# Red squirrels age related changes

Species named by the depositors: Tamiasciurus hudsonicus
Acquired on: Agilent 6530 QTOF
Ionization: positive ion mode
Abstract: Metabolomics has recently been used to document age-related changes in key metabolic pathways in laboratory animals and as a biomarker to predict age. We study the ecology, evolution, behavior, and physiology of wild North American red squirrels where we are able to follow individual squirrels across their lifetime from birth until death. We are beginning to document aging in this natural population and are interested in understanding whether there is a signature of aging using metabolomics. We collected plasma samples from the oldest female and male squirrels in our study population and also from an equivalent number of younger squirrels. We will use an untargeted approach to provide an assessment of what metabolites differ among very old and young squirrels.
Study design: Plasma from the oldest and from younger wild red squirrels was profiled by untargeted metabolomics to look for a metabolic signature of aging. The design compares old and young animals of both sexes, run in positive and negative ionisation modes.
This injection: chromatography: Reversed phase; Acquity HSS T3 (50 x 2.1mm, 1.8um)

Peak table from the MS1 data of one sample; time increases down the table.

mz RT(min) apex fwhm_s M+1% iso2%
773.232 8.63 4.1e3 8 - -
234.079 8.63 9.7e3 9 - -
431.102 8.63 5.0e3 10 29 -
213.566 8.63 3.7e3 9 - -
366.126 8.64 1.8e4 6 - -
539.193 8.65 1.8e4 6 66 -
182.565 8.65 1.8e4 9 25 -
386.636 8.65 7.5e3 7 61 -
347.150 8.65 5.7e3 6 25 -
737.254 8.65 4.6e3 6 54 30
747.210 8.65 4.0e3 6 53 -
212.084 8.65 3.8e3 9 - -
265.123 8.66 2.1e4 5 24 -
299.164 8.66 1.1e4 6 23 -
271.080 8.66 9.2e3 5 14 -
385.106 8.66 8.7e3 5 24 -
301.145 8.66 6.9e3 6 22 -
885.334 8.66 5.7e3 4 96 -
221.133 8.66 3.7e3 6 26 -
720.252 8.66 3.1e3 5 66 -
297.149 8.67 6.2e3 5 27 -
237.128 8.67 5.1e3 5 19 -
675.279 8.67 3.0e3 4 60 -
366.624 8.68 7.7e3 7 - -
503.270 8.68 5.2e3 4 59 -
632.335 8.68 4.4e3 5 73 -
427.090 8.70 8.1e3 8 21 34
203.078 8.70 5.5e3 8 - -
480.213 8.72 8.5e3 9 36 -
681.383 8.73 3.1e3 4 75 -
613.115 8.74 6.8e3 4 30 -
451.214 8.77 5.8e3 5 - -
451.217 8.78 5.8e3 5 - -
312.123 8.78 5.2e3 4 27 -
344.711 8.81 4.3e3 5 47 -
528.280 8.83 7.7e3 5 - -
527.530 8.84 2.1e4 5 73 -
703.038 8.84 7.8e3 5 135 -
437.238 8.86 2.2e4 4 - -
415.257 8.86 7.2e3 4 18 -
438.246 8.86 4.7e3 4 - -
432.282 8.87 8.5e3 4 20 -
403.258 8.87 3.3e3 4 24 -
413.277 8.88 1.1e4 5 23 -
400.169 8.90 4.4e3 4 - -
690.828 8.91 6.5e3 4 43 -
552.864 8.91 4.7e3 4 - -
241.105 8.91 4.1e3 8 12 -
690.576 8.91 4.0e3 6 118 -
533.256 8.93 3.6e3 4 33 -
354.840 8.93 3.2e3 4 63 -
692.810 8.96 3.2e3 5 64 -
786.041 9.00 4.8e3 4 117 -
590.032 9.01 1.5e4 4 45 -
589.781 9.01 1.2e4 4 89 -
517.751 9.05 3.6e3 5 61 -
506.759 9.06 3.5e3 5 57 -
205.568 9.07 3.4e3 4 - -
366.192 9.08 2.2e4 4 22 5
285.149 9.08 1.6e4 5 24 -
719.304 9.08 1.1e4 4 39 11
241.158 9.08 8.2e3 5 18 -
235.088 9.08 6.6e3 5 28 -
349.165 9.08 4.0e3 5 29 -
455.235 9.08 8.3e3 7 55 -
456.589 9.12 6.3e3 5 79 -
369.858 9.17 6.8e3 4 65 -
632.301 9.17 4.4e3 5 71 -
467.005 9.18 1.6e4 5 64 -
467.256 9.18 1.6e4 6 - -
622.338 9.18 5.9e3 6 108 -
467.757 9.18 4.0e3 6 - -
411.719 9.23 1.5e4 6 53 -
507.236 9.23 3.7e3 5 90 -
675.816 9.24 6.1e3 5 77 -
643.331 9.31 9.2e3 4 72 -
287.136 9.31 3.6e3 5 15 -
512.900 9.32 2.2e4 5 81 -
743.393 9.32 1.9e4 4 42 10
372.201 9.32 1.5e4 5 43 -
525.550 9.32 1.3e4 5 90 -
525.882 9.32 1.0e4 5 50 -
391.172 9.32 4.7e3 5 44 -
530.540 9.32 4.4e3 4 144 -
765.376 9.32 4.3e3 3 55 -
790.828 9.32 3.2e3 4 90 -
512.902 9.33 2.1e4 5 81 -
394.416 9.33 7.0e3 5 38 -
394.666 9.33 5.3e3 5 - -
787.822 9.33 3.6e3 5 92 -
394.664 9.33 5.5e3 6 - -
689.335 9.39 6.1e3 5 37 -
712.403 9.42 7.9e3 4 81 -
483.923 9.42 5.4e3 4 82 -
311.082 9.44 6.2e3 5 15 -
578.545 9.50 1.3e4 5 45 -
495.243 9.50 4.3e3 5 25 -
463.038 9.50 4.2e3 5 - -
578.295 9.51 9.1e3 5 105 -
221.079 9.51 8.5e3 5 - -
